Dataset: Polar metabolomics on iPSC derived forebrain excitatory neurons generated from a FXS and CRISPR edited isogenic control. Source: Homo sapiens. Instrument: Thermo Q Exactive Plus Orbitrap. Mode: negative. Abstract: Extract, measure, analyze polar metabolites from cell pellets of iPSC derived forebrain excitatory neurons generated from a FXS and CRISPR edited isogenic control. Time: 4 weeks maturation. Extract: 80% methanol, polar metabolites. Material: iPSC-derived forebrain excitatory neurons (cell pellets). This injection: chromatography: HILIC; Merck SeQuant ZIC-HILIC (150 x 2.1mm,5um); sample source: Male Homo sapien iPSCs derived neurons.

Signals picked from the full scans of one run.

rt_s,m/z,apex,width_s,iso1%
5,111.008,4.5e4,7,-
5,135.049,4.1e4,7,-
5,153.041,3.3e4,6,-
6,220.146,3.3e4,6,-
8,80.010,4.6e4,7,-
8,143.070,4.1e4,9,-
9,130.929,6.1e4,10,-
9,132.867,4.0e4,6,-
9,94.037,4.0e4,7,-
12,165.018,6.1e4,20,-
12,204.052,4.7e4,12,-
14,121.029,2.0e5,25,-
14,92.974,5.9e4,17,-
14,157.086,4.5e4,13,-
15,129.045,4.2e4,6,-
15,166.025,3.1e4,6,-
17,126.055,3.6e4,15,-
21,166.017,5.0e4,19,-
21,135.044,3.9e4,12,-
23,134.059,6.5e4,12,-
23,175.098,5.5e4,12,-
23,147.075,5.4e4,15,-
23,78.958,4.4e4,12,-
23,173.065,4.2e4,15,-
23,167.045,4.2e4,19,-
23,162.041,4.1e4,10,-
23,137.939,4.0e4,7,-
23,163.025,3.9e4,13,-
23,136.039,3.9e4,9,-
23,154.025,3.7e4,6,-
23,96.019,3.2e4,10,-
24,107.038,1.5e5,6,-
24,143.070,4.3e4,9,-
24,228.100,3.9e4,4,-
25,71.012,4.2e4,22,-
25,185.154,4.0e4,19,-
27,85.039,5.9e4,32,-
27,174.086,5.2e4,13,-
28,106.036,1.1e5,7,-
28,123.038,5.4e4,36,-
